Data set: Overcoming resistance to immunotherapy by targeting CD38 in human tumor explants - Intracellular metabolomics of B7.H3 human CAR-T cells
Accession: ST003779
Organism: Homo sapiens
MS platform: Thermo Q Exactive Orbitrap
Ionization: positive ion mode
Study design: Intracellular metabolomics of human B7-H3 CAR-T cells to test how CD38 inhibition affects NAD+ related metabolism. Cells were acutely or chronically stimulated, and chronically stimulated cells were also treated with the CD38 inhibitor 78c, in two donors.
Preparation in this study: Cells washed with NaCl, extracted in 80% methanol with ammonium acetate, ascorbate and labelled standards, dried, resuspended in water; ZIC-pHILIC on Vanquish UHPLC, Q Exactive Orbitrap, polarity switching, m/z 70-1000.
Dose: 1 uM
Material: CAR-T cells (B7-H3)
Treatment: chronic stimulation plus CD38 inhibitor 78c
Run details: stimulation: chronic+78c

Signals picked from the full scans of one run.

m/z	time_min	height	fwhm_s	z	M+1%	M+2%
348.056	8.53	2.1e5	7	-	-	-
174.040	8.55	1.8e6	18	-	-	-
336.023	8.55	1.4e6	7	-	-	-
257.049	8.55	1.1e6	6	-	-	-
146.045	8.55	6.6e5	13	-	-	-
278.087	8.55	5.9e5	18	-	-	-
288.056	8.55	5.0e5	8	-	-	-
430.063	8.55	4.9e5	6	-	-	-
303.069	8.55	3.8e5	13	-	-	-
335.026	8.55	3.8e5	6	-	-	-
341.060	8.55	3.2e5	9	-	-	-
236.077	8.55	3.2e5	15	-	-	-
201.040	8.55	2.9e5	15	-	-	-
364.017	8.57	6.3e5	9	-	-	-
131.118	8.57	4.6e5	12	-	-	-
286.040	8.57	3.6e5	8	-	-	-
210.061	8.57	3.1e5	21	-	-	-
246.061	8.57	2.3e5	16	-	-	-
219.050	8.57	2.2e5	10	-	-	-
269.061	8.59	3.3e5	18	-	-	-
342.120	8.59	2.4e5	9	-	-	-
170.129	8.61	1.6e6	16	1	11	-
156.029	8.61	1.3e6	17	-	-	-
263.088	8.61	1.1e6	14	-	-	-
143.034	8.61	5.8e5	15	-	-	-
304.067	8.61	5.1e5	15	-	-	-
306.082	8.61	4.3e5	12	-	-	-
147.040	8.61	4.2e5	9	-	-	-
294.082	8.61	3.6e5	22	-	-	-
140.035	8.61	2.3e5	15	-	-	-
203.056	8.63	8.2e5	13	-	-	-
236.014	8.63	6.7e5	13	-	-	-
346.125	8.63	3.5e5	16	-	-	-
209.077	8.63	2.5e5	21	-	-	-
307.027	8.65	3.6e5	10	-	-	-
274.092	8.67	8.3e5	13	1	13	-
162.076	8.67	6.9e5	31	-	-	-
198.098	8.67	6.9e5	17	-	-	-
301.075	8.67	6.3e5	14	-	-	-
238.092	8.67	5.2e5	15	-	-	-
380.049	8.67	3.3e5	12	-	-	-
129.019	8.67	2.8e5	9	-	-	-
189.985	8.67	2.2e5	7	-	-	-
147.029	8.69	7.7e5	9	-	-	-
190.035	8.69	3.9e5	21	-	-	-
208.046	8.69	2.5e5	20	-	-	-
332.147	8.72	4.5e5	14	-	-	-
203.055	8.72	4.4e5	5	-	-	-
662.062	8.74	8.0e5	15	-	-	-
710.071	8.74	7.3e5	15	-	-	-
609.058	8.74	7.1e5	16	-	-	-
556.055	8.74	4.4e5	16	-	-	-
79.673	8.74	3.2e5	16	-	-	-
78.785	8.74	3.0e5	17	-	-	-
498.058	8.74	2.4e5	10	-	-	-
342.045	8.76	2.0e6	17	-	-	-
179.041	8.76	2.0e6	17	-	-	-
283.050	8.76	1.9e6	17	-	-	-
287.044	8.76	1.8e6	17	-	-	-
495.064	8.76	1.5e6	16	-	-	-
450.049	8.76	1.4e6	16	-	-	-
721.056	8.76	1.3e6	18	-	-	-
605.064	8.76	1.2e6	14	1	28	105
660.065	8.76	1.1e6	16	-	-	-
389.057	8.76	1.1e6	15	-	-	-
395.048	8.76	1.0e6	17	-	-	-
79.229	8.76	7.3e5	17	-	-	-
181.038	8.76	7.0e5	15	-	-	-
79.451	8.76	6.1e5	17	-	-	-
79.007	8.76	5.9e5	17	-	-	-
550.064	8.76	5.8e5	15	-	-	-
344.042	8.76	4.5e5	18	-	-	-
452.046	8.76	4.0e5	16	-	-	-
79.450	8.76	4.0e5	16	-	-	-
339.048	8.76	3.5e5	12	-	-	-
445.055	8.76	3.2e5	10	-	-	-
230.047	8.76	2.7e5	14	-	-	-
343.006	8.76	2.2e5	17	-	-	-
289.041	8.78	6.2e5	16	-	-	-
78.784	8.78	2.1e5	14	-	-	-
552.061	8.80	1.3e6	14	1	57	81
658.068	8.80	1.1e6	14	-	-	-
505.049	8.80	6.8e5	16	-	-	-
603.067	8.80	6.7e5	15	1	30	-
656.071	8.80	6.7e5	14	-	-	-
79.228	8.80	5.3e5	15	-	-	-
79.006	8.80	4.4e5	15	-	-	-
664.059	8.80	4.3e5	14	-	-	-
397.045	8.80	4.1e5	15	-	-	-
872.077	8.80	3.6e5	6	1	65	78
365.551	8.80	2.9e5	3	-	-	-
79.672	8.80	2.5e5	16	-	-	-
500.055	8.80	2.4e5	16	-	-	-
707.077	8.82	2.1e6	17	-	-	-
74.060	8.82	7.6e5	7	-	-	-
551.063	8.82	6.2e5	13	-	-	-
611.054	8.82	2.8e5	14	-	-	-
466.058	8.84	6.1e5	6	-	-	-
102.055	8.86	2.0e6	11	-	-	-
107.066	8.86	1.9e6	7	-	-	-
366.133	8.86	1.8e6	8	1	21	-
78.067	8.86	1.3e6	6	-	-	-
185.056	8.86	9.4e5	7	-	-	-
74.060	8.86	9.0e5	5	-	-	-
197.056	8.86	7.6e5	5	-	-	-
167.045	8.86	5.1e5	5	-	-	-
458.124	8.86	5.1e5	5	-	-	-
310.113	8.86	4.9e5	10	-	-	-
343.077	8.86	3.1e5	6	-	-	-
716.026	8.86	3.1e5	23	-	-	-
117.082	8.86	2.9e5	8	-	-	-
86.060	8.88	2.1e6	17	-	-	-
550.135	8.88	2.0e6	5	-	-	-
344.074	8.88	1.7e6	8	-	-	-
304.587	8.88	1.7e6	6	-	-	-
258.137	8.88	1.7e6	10	-	-	-
549.138	8.88	1.2e6	6	-	-	-
114.055	8.88	1.0e6	15	-	-	-
288.056	8.88	1.0e6	15	-	-	-
387.084	8.88	9.5e5	8	-	-	-
244.094	8.88	7.0e5	17	-	-	-
203.053	8.88	6.6e5	3	-	-	-
133.074	8.88	6.1e5	5	-	-	-
266.096	8.88	5.2e5	7	-	-	-
117.076	8.88	5.1e5	21	-	-	-
124.073	8.88	4.2e5	6	-	-	-
155.082	8.88	4.2e5	20	-	-	-
156.984	8.88	2.6e5	26	-	-	-
187.070	8.90	2.1e6	6	-	-	-
536.119	8.90	1.8e6	6	-	-	-
422.051	8.90	1.8e6	6	-	-	-
445.164	8.90	1.6e6	6	-	-	-
98.984	8.90	1.6e6	5	-	-	-
518.040	8.90	1.5e6	6	-	-	-
164.091	8.90	1.4e6	21	-	-	-
414.065	8.90	1.3e6	7	-	-	-
227.067	8.90	1.2e6	15	-	-	-
114.066	8.90	1.0e6	15	-	-	-
535.122	8.90	9.5e5	5	-	-	-
318.078	8.90	9.4e5	11	-	-	-
80.948	8.90	5.4e5	7	-	-	-
256.105	8.90	4.3e5	18	-	-	-
133.074	8.92	1.1e6	7	-	-	-
384.066	8.92	8.6e5	7	-	-	-
523.200	8.92	8.1e5	5	-	-	-
240.100	8.92	7.9e5	11	-	-	-
469.198	8.92	6.7e5	8	-	-	-
166.063	8.92	6.5e5	9	-	-	-
440.130	8.92	4.8e5	8	-	-	-
71.072	8.92	4.3e5	9	-	-	-
140.011	8.92	3.4e5	13	-	-	-
389.180	8.93	1.6e6	5	-	-	-
537.196	8.93	1.5e6	5	-	-	-
221.019	8.93	8.3e5	9	-	-	-
468.122	8.93	7.6e5	8	-	-	-
454.127	8.93	4.4e5	6	-	-	-
274.212	8.93	3.7e5	13	-	-	-
296.066	8.95	2.1e6	8	-	-	-
258.224	8.95	2.0e6	8	-	-	-
431.148	8.95	1.2e6	9	-	-	-
269.095	8.95	1.1e6	5	-	-	-
258.141	8.95	1.0e6	10	-	-	-
135.096	8.95	8.7e5	11	-	-	-
71.073	8.95	7.6e5	10	-	-	-
290.135	8.95	7.1e5	14	-	-	-
278.141	8.95	4.7e5	6	-	-	-
303.082	8.97	6.3e5	10	-	-	-
134.081	8.97	5.0e5	15	-	-	-
166.027	8.97	3.9e5	16	-	-	-
439.134	8.97	2.6e5	7	-	-	-
345.057	8.99	2.1e6	12	1	12	-
217.082	8.99	3.6e5	13	-	-	-
175.073	8.99	2.5e5	15	-	-	-
109.076	9.01	1.5e6	11	-	-	-
399.049	9.01	4.8e5	5	-	-	-
226.993	9.01	2.7e5	9	-	-	-
293.011	9.03	7.9e5	10	-	-	-
291.119	9.03	3.2e5	8	-	-	-
488.237	9.03	2.4e5	8	-	-	-
217.130	9.05	9.0e5	12	-	-	-
244.082	9.05	2.8e5	12	-	-	-
430.110	9.07	1.6e6	10	1	17	-
309.130	9.07	1.5e6	10	-	-	-
247.093	9.07	1.1e6	10	-	-	-
194.118	9.07	6.9e5	491	-	-	-
237.108	9.07	5.8e5	29	-	-	-
111.056	9.07	5.5e5	62	-	-	-
367.039	9.07	4.6e5	9	-	-	-
278.125	9.07	3.1e5	10	-	-	-
386.120	9.07	2.3e5	17	-	-	-
230.096	9.07	2.3e5	8	-	-	-
203.103	9.07	2.1e5	13	-	-	-
176.092	9.09	1.3e6	13	1	10	-
188.103	9.09	8.3e5	8	-	-	-
229.130	9.09	4.6e5	13	-	-	-
297.058	9.09	4.4e5	10	-	-	-
141.066	9.09	3.6e5	22	-	-	-
165.081	9.09	3.6e5	8	-	-	-
126.103	9.09	3.6e5	20	-	-	-
165.095	9.09	3.6e5	9	-	-	-
273.120	9.09	3.6e5	13	-	-	-
167.092	9.09	2.3e5	10	-	-	-
194.103	9.11	1.3e6	12	-	-	-
137.071	9.11	6.5e5	22	-	-	-
307.027	9.11	6.3e5	10	-	-	-
155.045	9.11	6.2e5	12	-	-	-
119.045	9.11	5.7e5	12	-	-	-
212.104	9.11	3.1e5	7	-	-	-
302.072	9.11	3.1e5	10	-	-	-
218.114	9.11	2.8e5	12	-	-	-
201.088	9.11	2.8e5	16	-	-	-
232.043	9.11	2.5e5	9	-	-	-
154.057	9.11	2.3e5	8	-	-	-
170.093	9.11	2.3e5	29	-	-	-
201.135	9.13	7.3e5	12	-	-	-
203.053	9.13	6.0e5	7	-	-	-
214.033	9.13	3.6e5	9	-	-	-
345.077	9.13	3.4e5	17	-	-	-
261.121	9.13	3.4e5	7	-	-	-
167.082	9.13	2.6e5	31	-	-	-
323.095	9.15	1.1e6	16	-	-	-
233.114	9.15	3.4e5	14	-	-	-
189.124	9.15	2.4e5	13	-	-	-
101.071	9.17	9.0e5	5	-	-	-
248.035	9.17	4.3e5	10	-	-	-
435.159	9.17	3.2e5	12	-	-	-
146.082	9.17	3.0e5	27	-	-	-
559.159	9.17	2.4e5	12	-	-	-
190.108	9.18	1.4e6	54	1	11	-
214.119	9.18	1.1e6	20	-	-	-
115.076	9.18	6.9e5	25	-	-	-
173.056	9.18	5.9e5	19	-	-	-
220.076	9.18	5.2e5	13	-	-	-
370.053	9.18	3.4e5	9	-	-	-
385.136	9.18	3.0e5	19	-	-	-
121.069	9.18	2.3e5	7	-	-	-
229.119	9.20	1.1e6	15	1	19	-
426.049	9.20	4.2e5	12	-	-	-
224.083	9.20	2.4e5	14	-	-	-
286.151	9.20	2.3e5	14	-	-	-
130.044	9.22	1.1e6	8	-	-	-
118.065	9.24	8.8e5	42	-	-	-
191.041	9.24	6.3e5	9	-	-	-
225.054	9.24	3.8e5	12	-	-	-
128.082	9.24	2.8e5	13	-	-	-
96.081	9.24	2.5e5	25	-	-	-
110.027	9.26	2.1e6	12	-	-	-
130.089	9.26	5.1e5	9	-	-	-
151.048	9.26	4.6e5	10	-	-	-
147.126	9.26	4.5e5	8	-	-	-
686.099	9.26	4.0e5	12	-	-	-
130.043	9.26	3.4e5	14	-	-	-
147.089	9.26	3.2e5	10	-	-	-
152.032	9.26	2.8e5	8	-	-	-
332.562	9.28	2.1e6	12	2	25	-
147.071	9.28	1.9e6	13	-	-	-
130.045	9.28	1.6e6	7	-	-	-
147.029	9.28	5.6e5	13	-	-	-
130.010	9.28	4.9e5	13	-	-	-
542.070	9.28	4.8e5	14	-	-	-
147.067	9.28	3.9e5	15	-	-	-
768.090	9.28	2.7e5	9	-	-	-
112.040	9.28	2.6e5	15	-	-	-
133.060	9.28	2.2e5	3	-	-	-
97.065	9.28	2.2e5	22	-	-	-
314.135	9.28	2.1e5	42	-	-	-
232.082	9.30	4.6e5	21	-	-	-
279.160	9.30	4.0e5	54	-	-	-
185.033	9.30	3.9e5	9	-	-	-
73.789	9.30	2.2e5	14	-	-	-
148.074	9.32	1.9e6	14	-	-	-
353.082	9.32	5.2e5	16	-	-	-
140.082	9.32	3.1e5	44	-	-	-
73.790	9.32	3.1e5	13	-	-	-
428.037	9.32	2.6e5	8	-	-	-
216.063	9.32	2.5e5	8	-	-	-
125.108	9.32	2.3e5	270	-	-	-
358.165	9.32	2.2e5	13	-	-	-
190.051	9.32	2.1e5	29	-	-	-
136.062	9.34	8.4e5	22	-	-	-
131.047	9.34	7.8e5	13	-	-	-
179.082	9.34	4.3e5	47	-	-	-
186.161	9.34	3.9e5	38	-	-	-
228.098	9.34	3.8e5	20	-	-	-
190.119	9.34	2.8e5	9	-	-	-
250.105	9.34	2.4e5	19	-	-	-
173.092	9.34	2.2e5	12	-	-	-
169.986	9.36	1.6e6	17	-	-	-
213.088	9.36	4.5e5	88	-	-	-
130.090	9.36	4.2e5	8	-	-	-
259.093	9.36	3.8e5	31	-	-	-
168.069	9.36	3.7e5	14	-	-	-
241.155	9.36	3.6e5	486	-	-	-
209.077	9.36	3.6e5	15	-	-	-
315.154	9.36	3.4e5	15	-	-	-
214.100	9.36	2.9e5	29	-	-	-
185.960	9.36	2.6e5	17	-	-	-
167.049	9.38	1.2e6	12	-	-	-
251.037	9.38	1.1e6	10	-	-	-
398.034	9.38	8.4e5	10	-	-	-
153.066	9.38	5.8e5	15	-	-	-
143.049	9.38	5.1e5	10	-	-	-
157.061	9.38	4.9e5	13	-	-	-
232.101	9.38	4.6e5	12	-	-	-
773.078	9.38	4.2e5	8	-	-	-
501.067	9.38	3.1e5	7	-	-	-
523.050	9.40	7.1e5	8	-	-	-
420.016	9.40	4.3e5	13	-	-	-
108.012	9.40	3.6e5	12	-	-	-
457.159	9.40	3.5e5	14	-	-	-
127.022	9.40	3.3e5	9	-	-	-
316.983	9.40	2.7e5	16	-	-	-
156.102	9.40	2.6e5	38	-	-	-
243.098	9.40	2.6e5	14	-	-	-
148.004	9.42	1.8e6	13	-	-	-
104.110	9.42	1.7e6	6	-	-	-
360.151	9.42	9.2e5	14	-	-	-
104.112	9.42	8.4e5	16	-	-	-
129.103	9.42	3.0e5	29	-	-	-
273.019	9.42	2.2e5	12	-	-	-
87.055	9.44	1.2e6	10	-	-	-
116.034	9.44	1.1e6	10	-	-	-
268.103	9.44	6.6e5	12	-	-	-
104.136	9.44	4.8e5	12	-	-	-
298.040	9.44	2.8e5	13	-	-	-
88.040	9.44	2.5e5	8	-	-	-
263.003	9.44	2.1e5	8	-	-	-
105.104	9.45	7.6e5	20	-	-	-
381.080	9.45	3.5e5	8	-	-	-
548.127	9.45	2.2e5	9	-	-	-
361.184	9.45	2.2e5	14	-	-	-
420.108	9.47	1.8e6	12	1	18	-
112.087	9.47	1.1e6	25	-	-	-
473.121	9.47	4.2e5	8	-	-	-
358.125	9.47	2.7e5	32	-	-	-
445.094	9.49	8.3e5	13	1	15	-
176.103	9.49	4.4e5	12	-	-	-
221.004	9.49	3.3e5	15	-	-	-
346.125	9.49	3.0e5	16	-	-	-
280.102	9.49	2.9e5	463	-	-	-
219.996	9.49	2.8e5	10	-	-	-
276.196	9.49	2.7e5	464	-	-	-
156.114	9.49	2.6e5	17	-	-	-
191.067	9.51	1.9e6	24	-	-	-
182.085	9.51	1.1e6	20	-	-	-
285.070	9.51	1.0e6	12	1	9	-
248.124	9.51	5.5e5	28	-	-	-
212.104	9.51	3.1e5	16	-	-	-
199.072	9.51	2.9e5	24	-	-	-
139.087	9.53	7.2e5	24	-	-	-
190.071	9.53	3.0e5	12	-	-	-
342.104	9.53	2.2e5	19	-	-	-
100.076	9.55	3.1e5	17	-	-	-
101.060	9.55	3.1e5	12	-	-	-
136.087	9.57	4.5e5	27	-	-	-
106.114	9.57	2.8e5	19	-	-	-
227.067	9.57	2.6e5	16	-	-	-
227.114	9.59	1.9e6	13	1	11	-
245.077	9.59	1.0e6	16	1	11	-
128.954	9.59	6.9e5	17	-	-	-
128.071	9.59	5.8e5	13	-	-	-
246.109	9.59	5.2e5	15	-	-	-
237.108	9.59	3.9e5	16	-	-	-
229.082	9.59	3.4e5	13	-	-	-
100.087	9.59	3.1e5	21	-	-	-
254.114	9.59	2.7e5	24	-	-	-
203.114	9.61	1.4e6	10	-	-	-
339.104	9.61	1.3e6	16	1	11	-
325.065	9.61	3.2e5	10	-	-	-
237.197	9.61	2.7e5	121	-	-	-
104.080	9.61	2.6e5	6	-	-	-
303.083	9.63	8.5e5	12	-	-	-
213.049	9.63	5.7e5	12	-	-	-
361.086	9.63	3.3e5	14	-	-	-
177.087	9.63	3.2e5	16	-	-	-
267.098	9.63	2.8e5	8	-	-	-
302.099	9.65	2.1e6	16	1	14	-
162.076	9.65	2.0e6	13	1	6	20
295.114	9.65	8.4e5	21	-	-	-
166.071	9.65	6.7e5	23	-	-	-
144.077	9.65	5.8e5	19	-	-	-
293.098	9.65	4.5e5	22	-	-	-
144.066	9.65	4.4e5	13	-	-	-
275.107	9.65	3.4e5	22	-	-	-
425.045	9.65	3.0e5	19	-	-	-
122.072	9.67	9.6e5	29	-	-	-
180.087	9.67	8.6e5	30	-	-	-
188.056	9.67	3.4e5	13	-	-	-
269.077	9.67	3.3e5	12	-	-	-
291.083	9.67	2.9e5	17	-	-	-
261.121	9.67	2.3e5	25	-	-	-
279.686	9.67	2.2e5	20	-	-	-
199.145	9.69	7.5e5	13	-	-	-
179.049	9.69	3.8e5	12	-	-	-
384.116	9.71	1.0e6	9	1	17	21
139.051	9.71	4.5e5	14	-	-	-
200.056	9.71	3.6e5	14	-	-	-
233.059	9.71	2.9e5	8	-	-	-
76.040	9.73	1.6e6	9	-	-	-
250.093	9.73	7.8e5	28	-	-	-
